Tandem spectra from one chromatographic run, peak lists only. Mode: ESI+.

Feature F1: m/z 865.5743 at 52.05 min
top [>60%]: m/z 681.7719, 542.6714
high [25-60%]: m/z 808.7820
mid [5-25%]: m/z 541.8467, 606.7745, 806.7729, 807.8414, 848.7668, 184.0068, 572.5573, 582.5704, 707.6520, 777.0476, 544.5945, 772.6445, 600.6683, 589.7960
low [<5%]: m/z 679.7667

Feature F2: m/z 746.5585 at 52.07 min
top [>60%]: m/z 184.0481
high [25-60%]: m/z 362.2985, 185.0246
mid [5-25%]: m/z 385.3496, 186.0455, 728.7786, 339.3525, 605.7000
low [<5%]: m/z 388.4015, 592.7079, 264.2840

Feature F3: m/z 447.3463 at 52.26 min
top [>60%]: m/z 289.1063, 141.0469
high [25-60%]: m/z 307.1793
mid [5-25%]: m/z 85.0638, 99.0170, 148.9250
low [<5%]: m/z 431.1870

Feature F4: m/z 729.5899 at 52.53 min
top [>60%]: m/z 183.9867, 670.5360
mid [5-25%]: m/z 711.6511, 546.5320, 669.5514

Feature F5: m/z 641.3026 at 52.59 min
top [>60%]: m/z 624.2054, 267.2208
high [25-60%]: m/z 340.0174
low [<5%]: m/z 622.6492, 249.2570

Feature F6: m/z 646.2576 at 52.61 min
top [>60%]: m/z 628.5948
high [25-60%]: m/z 361.3876, 629.5203, 627.6375, 360.3794
mid [5-25%]: m/z 342.3863, 587.5701, 364.3072, 336.2573, 286.2931, 149.1579, 585.6497, 191.1488, 589.4581, 341.4106, 569.5416, 268.2810, 203.1122

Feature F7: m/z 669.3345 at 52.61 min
top [>60%]: m/z 146.9818
high [25-60%]: m/z 523.4720, 545.4538
mid [5-25%]: m/z 544.4973, 311.2954
low [<5%]: m/z 95.0852, 283.2637, 441.2406, 109.1010, 413.1964

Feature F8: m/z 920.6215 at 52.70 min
top [>60%]: m/z 861.6012
high [25-60%]: m/z 735.7988, 808.4069, 636.3935, 858.5018, 718.6982, 609.3609, 903.7678, 652.3015, 902.7102, 563.4030, 629.5880, 833.5769, 862.3392, 554.7349
mid [5-25%]: m/z 735.0750, 647.5180, 491.9768

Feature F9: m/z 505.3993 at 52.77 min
top [>60%]: m/z 487.4333
mid [5-25%]: m/z 488.4663, 449.4650, 447.5098, 469.4649, 463.4485, 496.8786, 446.5307
low [<5%]: m/z 379.3875, 393.4766, 193.1444, 171.1122, 417.1720, 448.7435

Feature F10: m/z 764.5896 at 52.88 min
top [>60%]: m/z 623.6287
high [25-60%]: m/z 579.6699
mid [5-25%]: m/z 706.6431

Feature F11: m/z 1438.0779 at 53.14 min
top [>60%]: m/z 732.6620, 706.7097
high [25-60%]: m/z 915.7289
mid [5-25%]: m/z 705.9308, 746.6802, 733.6466, 916.7346, 720.6990
low [<5%]: m/z 1379.0687, 889.7700

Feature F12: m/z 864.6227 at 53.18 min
top [>60%]: m/z 733.6708
high [25-60%]: m/z 679.6900
mid [5-25%]: m/z 732.6779, 806.6890

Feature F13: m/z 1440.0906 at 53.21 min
top [>60%]: m/z 733.6949, 732.7042, 707.7146, 706.7418
mid [5-25%]: m/z 734.6899, 708.6874, 916.7759, 747.7223, 746.7123, 720.7077, 721.7223, 917.7874, 705.9171, 915.8228, 1380.2252
low [<5%]: m/z 890.7776, 889.7184, 748.7286

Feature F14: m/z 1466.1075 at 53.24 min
top [>60%]: m/z 733.7280, 732.7545
high [25-60%]: m/z 734.6840
mid [5-25%]: m/z 747.7088, 746.7239, 748.7239, 916.7761, 1407.1890
low [<5%]: m/z 917.7723

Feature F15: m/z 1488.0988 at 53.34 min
top [>60%]: m/z 756.6822, 732.6643
mid [5-25%]: m/z 782.7215, 706.6881, 755.7342, 746.7076, 770.7980, 754.7004, 939.7687, 1429.2167
low [<5%]: m/z 915.8063, 796.7196, 966.8397, 695.6316

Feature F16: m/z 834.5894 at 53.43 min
top [>60%]: m/z 183.9878
high [25-60%]: m/z 747.5533
mid [5-25%]: m/z 184.9460, 185.9899
low [<5%]: m/z 649.6348

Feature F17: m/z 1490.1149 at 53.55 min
top [>60%]: m/z 758.6743, 732.6966
mid [5-25%]: m/z 746.6918, 772.7415, 1431.1617, 941.7590, 915.7262

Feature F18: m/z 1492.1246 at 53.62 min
top [>60%]: m/z 759.7220, 733.7261, 758.7379, 732.7262
high [25-60%]: m/z 760.7128, 734.7017
mid [5-25%]: m/z 747.7413, 773.7373, 1433.2172, 746.7245, 772.7264, 774.7467, 748.8065, 942.7791, 916.8173
low [<5%]: m/z 943.8668, 917.7400

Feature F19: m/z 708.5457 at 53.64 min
top [>60%]: m/z 184.0735
mid [5-25%]: m/z 185.0770, 186.0776

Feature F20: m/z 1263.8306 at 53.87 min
top [>60%]: m/z 972.8288, 957.0049
high [25-60%]: m/z 971.9272, 956.2998, 782.9047, 1245.9104
mid [5-25%]: m/z 732.6194, 955.0658, 632.7913, 561.5038, 970.9297, 830.8643, 613.7584, 639.3679, 1247.1626, 540.2728, 793.1235, 1138.6678

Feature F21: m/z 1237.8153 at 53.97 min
top [>60%]: m/z 930.9966, 1219.9912
high [25-60%]: m/z 929.1804
mid [5-25%]: m/z 1149.3644, 1110.9841, 758.6805, 946.7629, 854.5109, 313.2705, 930.0128, 341.4086, 754.9585, 605.8312, 587.7724, 606.8294, 939.2136, 588.7424, 805.7951

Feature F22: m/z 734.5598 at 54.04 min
top [>60%]: m/z 184.0327
high [25-60%]: m/z 185.0160
mid [5-25%]: m/z 186.0238

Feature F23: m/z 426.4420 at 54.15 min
top [>60%]: m/z 408.3888, 409.4788
mid [5-25%]: m/z 314.3343, 370.4149, 417.7779, 331.2803, 363.4327, 384.4291, 366.1868, 368.2885, 371.3684, 281.2566, 300.3043, 118.9147, 345.1221, 382.4460, 327.3477, 268.0410

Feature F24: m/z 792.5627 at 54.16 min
top [>60%]: m/z 607.6090
mid [5-25%]: m/z 606.6709, 605.6459, 651.5995
low [<5%]: m/z 183.9890, 612.7341, 734.7023

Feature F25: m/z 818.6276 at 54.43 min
top [>60%]: m/z 633.6565
high [25-60%]: m/z 759.5236, 677.6249
mid [5-25%]: m/z 638.7474, 184.0025, 760.6274, 632.6924, 631.6534, 676.5594, 720.5525, 635.5768, 264.2574
low [<5%]: m/z 649.6525, 800.5853, 656.7358, 640.7867

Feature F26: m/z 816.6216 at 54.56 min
top [>60%]: m/z 184.0733
mid [5-25%]: m/z 631.5643, 675.5336, 185.0766
low [<5%]: m/z 125.0000

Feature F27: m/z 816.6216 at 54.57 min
top [>60%]: m/z 631.6590
high [25-60%]: m/z 675.6382
mid [5-25%]: m/z 758.6771, 183.9941

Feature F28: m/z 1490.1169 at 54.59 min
top [>60%]: m/z 758.7203, 732.6990
mid [5-25%]: m/z 746.8223, 772.7266, 941.7344, 1431.2155, 915.7316

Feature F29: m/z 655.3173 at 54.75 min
top [>60%]: m/z 638.2004, 281.2582
high [25-60%]: m/z 340.0592
mid [5-25%]: m/z 636.6094, 263.3022
low [<5%]: m/z 371.4143

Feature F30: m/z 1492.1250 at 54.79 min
top [>60%]: m/z 733.7093, 759.7289, 758.7229, 760.7092, 732.6888
high [25-60%]: m/z 734.7305
mid [5-25%]: m/z 773.7595, 747.7257, 1433.2483, 746.6998, 772.7106, 774.7405, 748.8069, 942.7965, 943.8203, 916.8495
low [<5%]: m/z 917.8170

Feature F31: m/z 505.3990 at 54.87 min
top [>60%]: m/z 109.1012, 449.3476, 123.1166, 446.2785
high [25-60%]: m/z 425.1784, 151.9395, 262.7876, 315.7701, 363.0700, 119.1564, 468.3098

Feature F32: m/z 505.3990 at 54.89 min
top [>60%]: m/z 488.5639, 445.4136
high [25-60%]: m/z 446.3803, 447.4990, 463.3029
mid [5-25%]: m/z 496.9243, 283.2827, 343.3155, 461.4807, 265.2882, 319.3179, 309.2924, 273.3062, 435.1947, 125.0217, 359.4411, 245.2473, 375.4034

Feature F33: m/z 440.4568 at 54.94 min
top [>60%]: m/z 422.5010, 423.4018, 384.2872
mid [5-25%]: m/z 328.4080, 382.9216, 394.4746, 352.7645, 431.4974, 432.5160, 405.3846, 268.1906, 385.2976, 310.2871, 379.3626, 380.1553, 420.4864
low [<5%]: m/z 118.0765, 424.3101

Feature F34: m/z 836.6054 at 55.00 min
top [>60%]: m/z 184.0148
high [25-60%]: m/z 185.0036
mid [5-25%]: m/z 651.6695, 185.9685, 754.6354, 262.0172
low [<5%]: m/z 749.7064

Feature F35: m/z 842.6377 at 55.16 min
top [>60%]: m/z 657.6331
mid [5-25%]: m/z 701.6307, 784.7408, 783.6123

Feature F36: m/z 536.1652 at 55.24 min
top [>60%]: m/z 281.0513, 299.0620
high [25-60%]: m/z 415.0371, 149.0450
mid [5-25%]: m/z 344.9768, 359.0288, 341.0180, 221.0846, 223.0639, 326.9662, 147.0658, 167.0556, 239.0952
low [<5%]: m/z 225.0432, 355.0706, 503.1085

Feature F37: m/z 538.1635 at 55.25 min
top [>60%]: m/z 417.0351, 283.0485, 149.0449, 301.0592, 281.0513, 299.0618
high [25-60%]: m/z 282.0515, 300.0621, 346.9741, 151.0416
mid [5-25%]: m/z 343.0157, 361.0266, 221.0846, 328.9631, 416.0375, 415.0373, 167.0555, 147.0656

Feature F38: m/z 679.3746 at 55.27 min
top [>60%]: m/z 323.3605, 662.4488
high [25-60%]: m/z 322.0458
mid [5-25%]: m/z 305.3451, 661.5934
low [<5%]: m/z 660.3109

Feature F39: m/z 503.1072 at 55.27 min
top [>60%]: m/z 149.0449, 281.0513, 299.0619
high [25-60%]: m/z 344.9767
mid [5-25%]: m/z 326.9661, 221.0845, 147.0657, 167.0555, 341.0178, 415.0370, 359.0287, 239.0952
low [<5%]: m/z 264.2685, 324.9865

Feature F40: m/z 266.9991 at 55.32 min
top [>60%]: m/z 211.1237, 193.1028, 249.3103, 259.1698, 248.3113, 142.0894
high [25-60%]: m/z 195.0667, 237.2805, 173.0209, 261.9077, 241.2611, 153.1854, 112.9270
mid [5-25%]: m/z 57.0272, 82.0923

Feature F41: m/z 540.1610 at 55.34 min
top [>60%]: m/z 301.0591, 283.0484, 419.0326, 149.0449
high [25-60%]: m/z 151.0415, 285.0456, 303.0562, 284.0494, 302.0596, 417.0347, 281.0508, 282.0517, 418.0349
mid [5-25%]: m/z 300.0623, 299.0618, 346.9734, 348.9714, 150.0439

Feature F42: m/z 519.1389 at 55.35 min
top [>60%]: m/z 281.0513, 299.0619, 149.0449
high [25-60%]: m/z 344.9770, 415.0378
mid [5-25%]: m/z 326.9661, 221.0846, 359.0291, 341.0176, 147.0656, 167.0553, 225.0440, 223.0640, 239.0949

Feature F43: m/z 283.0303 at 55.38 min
top [>60%]: m/z 265.3238
high [25-60%]: m/z 268.1582
mid [5-25%]: m/z 172.9179, 267.1060, 241.2859, 132.9778, 177.1866, 95.0782, 239.0837, 269.2036, 226.1913, 249.2842, 83.0218, 209.2464, 221.2599
low [<5%]: m/z 217.1987, 165.1941, 71.1005

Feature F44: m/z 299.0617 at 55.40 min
top [>60%]: m/z 281.2792, 283.1014
high [25-60%]: m/z 257.2759, 191.1602, 280.2174, 199.0946
mid [5-25%]: m/z 187.1402, 269.7912, 279.2941, 282.2630, 238.1860, 149.0882, 211.1000, 159.1637, 263.2993, 240.2546, 235.1113, 211.7790

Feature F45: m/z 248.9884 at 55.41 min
top [>60%]: m/z 132.0846
high [25-60%]: m/z 118.0936
mid [5-25%]: m/z 231.2742
low [<5%]: m/z 207.1261, 176.1965, 230.1398, 189.0945, 161.0852

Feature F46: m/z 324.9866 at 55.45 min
top [>60%]: m/z 324.9867
low [<5%]: m/z 265.9889, 264.9866

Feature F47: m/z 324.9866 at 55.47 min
top [>60%]: m/z 265.1330
high [25-60%]: m/z 289.2566, 283.3267, 267.3272, 269.3000
mid [5-25%]: m/z 97.1042, 213.2581, 282.2239, 288.3513, 237.2245, 221.1969, 211.1970, 270.0755, 71.0468, 141.1477, 129.0925, 177.1718, 297.2779

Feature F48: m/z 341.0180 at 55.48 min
top [>60%]: m/z 325.0425, 326.1240, 323.3260
mid [5-25%]: m/z 281.1879, 109.1483, 243.2995, 235.2531, 171.0022, 257.2332, 201.2133, 194.1441, 83.0785, 139.1759, 187.8974, 145.1801
low [<5%]: m/z 135.0563, 295.2648, 113.0667

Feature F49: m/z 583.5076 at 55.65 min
top [>60%]: m/z 279.2779
high [25-60%]: m/z 565.6169, 527.5027
mid [5-25%]: m/z 285.2469, 509.6871, 547.7171, 261.3036, 271.2971
low [<5%]: m/z 287.2910, 525.6817, 471.5212, 175.1772, 201.1774, 189.1725, 135.0926

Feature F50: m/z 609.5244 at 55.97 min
top [>60%]: m/z 279.2813
high [25-60%]: m/z 591.6517, 305.3348
mid [5-25%]: m/z 355.1681, 269.2911, 285.2791, 535.6288, 287.2520, 311.2403, 592.5361, 201.0982, 261.2070, 213.1961, 293.2886, 267.2927, 573.6131, 303.2708, 590.9883

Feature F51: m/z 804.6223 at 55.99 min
top [>60%]: m/z 746.6760, 619.6846
high [25-60%]: m/z 605.6427, 745.6028
mid [5-25%]: m/z 184.0259, 621.5920
low [<5%]: m/z 663.7955

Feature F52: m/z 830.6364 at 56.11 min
top [>60%]: m/z 647.5001, 184.0734
high [25-60%]: m/z 146.9818
mid [5-25%]: m/z 625.5179, 771.4930
low [<5%]: m/z 248.1044

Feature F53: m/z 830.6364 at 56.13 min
top [>60%]: m/z 771.5712
mid [5-25%]: m/z 647.5758, 645.6700, 772.6620

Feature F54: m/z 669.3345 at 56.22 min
top [>60%]: m/z 295.2956, 652.4114
high [25-60%]: m/z 340.0637
mid [5-25%]: m/z 651.7908, 277.2845, 650.8411
low [<5%]: m/z 649.7608

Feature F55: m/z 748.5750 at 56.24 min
top [>60%]: m/z 184.0249
mid [5-25%]: m/z 185.0220, 705.6119, 364.2618, 624.5871, 185.9961, 385.3121
low [<5%]: m/z 607.6379, 704.5377, 623.7113

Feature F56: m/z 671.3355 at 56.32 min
top [>60%]: m/z 654.3231
high [25-60%]: m/z 295.2851
mid [5-25%]: m/z 296.3167, 342.0504, 653.1615, 340.0634, 341.1486, 277.3322

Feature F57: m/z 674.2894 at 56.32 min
top [>60%]: m/z 311.2582, 674.2904
mid [5-25%]: m/z 364.2603
low [<5%]: m/z 135.1184, 339.3241, 387.7315, 218.9909, 597.7723, 170.2181, 218.1364, 315.1915, 129.8573, 450.4719, 336.8848, 336.9384, 304.8370, 258.0682, 127.8264

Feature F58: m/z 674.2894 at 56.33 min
top [>60%]: m/z 364.3207
mid [5-25%]: m/z 656.6937, 311.2534, 657.5854
low [<5%]: m/z 336.3553, 298.3485, 392.4729, 655.6264

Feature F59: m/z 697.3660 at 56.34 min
top [>60%]: m/z 599.5771
high [25-60%]: m/z 573.6282
mid [5-25%]: m/z 572.5559, 577.6152, 679.8008, 680.6082, 653.4883, 551.7108, 571.6433
low [<5%]: m/z 184.0514, 654.6548, 323.3409, 371.4234, 185.9774

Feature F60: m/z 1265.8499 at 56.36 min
top [>60%]: m/z 958.7240
high [25-60%]: m/z 1248.1708, 616.8929, 615.7869
mid [5-25%]: m/z 634.8568, 584.7410, 602.7464, 478.5370, 866.9255, 975.0909, 1229.9020, 1147.7810, 784.8199, 632.6810, 773.0012, 1197.6765, 812.0873, 660.5276

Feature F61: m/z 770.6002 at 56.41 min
top [>60%]: m/z 184.0287
mid [5-25%]: m/z 185.0140, 710.6204
low [<5%]: m/z 711.6210, 186.0095

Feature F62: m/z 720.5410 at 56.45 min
top [>60%]: m/z 184.0517
high [25-60%]: m/z 579.6422
mid [5-25%]: m/z 184.9944, 578.6836
low [<5%]: m/z 185.9876, 577.6419

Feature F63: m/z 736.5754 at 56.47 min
top [>60%]: m/z 184.0734
high [25-60%]: m/z 185.0769
mid [5-25%]: m/z 186.0777
low [<5%]: m/z 124.9998

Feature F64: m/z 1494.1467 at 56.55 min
top [>60%]: m/z 760.6593, 734.6589, 761.6488, 735.6474
mid [5-25%]: m/z 748.6932, 774.6770, 749.6739, 775.6622, 1436.1808, 944.7235, 943.7075, 917.6946
low [<5%]: m/z 918.7062

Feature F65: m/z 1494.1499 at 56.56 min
top [>60%]: m/z 760.7017, 734.6985
mid [5-25%]: m/z 774.7069, 748.7145, 735.6306, 761.6799, 1435.1949, 943.7881, 917.7130

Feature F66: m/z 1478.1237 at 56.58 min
top [>60%]: m/z 718.6906, 760.7012
mid [5-25%]: m/z 744.7576, 774.7173, 732.7300, 734.7539, 943.8636, 1419.1919
low [<5%]: m/z 901.7905

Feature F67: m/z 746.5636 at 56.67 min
top [>60%]: m/z 184.0429, 605.6521
mid [5-25%]: m/z 604.7041, 185.0161, 603.6622

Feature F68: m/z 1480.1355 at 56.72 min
top [>60%]: m/z 719.6958, 761.7111, 718.6790
high [25-60%]: m/z 720.7026, 760.6396, 762.7064, 734.7902, 746.7103
mid [5-25%]: m/z 775.7561, 745.7731, 733.7260, 1421.2394, 944.8107, 732.7295, 945.8556, 774.7128, 735.7314, 744.7286

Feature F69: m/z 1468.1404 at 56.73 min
top [>60%]: m/z 734.6730, 735.6340
mid [5-25%]: m/z 748.6548, 749.6890, 918.7003
low [<5%]: m/z 917.7144, 1410.1375

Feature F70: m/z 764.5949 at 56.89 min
top [>60%]: m/z 184.0136
high [25-60%]: m/z 185.0157, 186.0066
mid [5-25%]: m/z 187.1076, 378.3635, 705.6534
low [<5%]: m/z 746.6760, 623.5170, 387.3885

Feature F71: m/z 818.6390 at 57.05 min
top [>60%]: m/z 760.7272, 184.0381
high [25-60%]: m/z 677.7384, 633.7562, 759.6518
low [<5%]: m/z 758.7003

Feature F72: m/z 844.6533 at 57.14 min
top [>60%]: m/z 659.6599, 786.6691, 703.6029
high [25-60%]: m/z 785.6266
mid [5-25%]: m/z 183.9480, 784.7811, 658.7944
low [<5%]: m/z 746.7303, 826.8074, 657.7179

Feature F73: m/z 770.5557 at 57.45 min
top [>60%]: m/z 629.6188
mid [5-25%]: m/z 628.7304, 184.0037, 627.6526

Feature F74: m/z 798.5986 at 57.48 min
top [>60%]: m/z 183.9970
high [25-60%]: m/z 739.5426
mid [5-25%]: m/z 755.6035, 657.7494
low [<5%]: m/z 656.6433

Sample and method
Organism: Homo sapiens
MS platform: LTQ Orbitrap Velos
Method: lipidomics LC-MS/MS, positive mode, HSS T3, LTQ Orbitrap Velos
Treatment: mock infection (no virus)
Time: 48 h
Material: primary lung fibroblasts
Study: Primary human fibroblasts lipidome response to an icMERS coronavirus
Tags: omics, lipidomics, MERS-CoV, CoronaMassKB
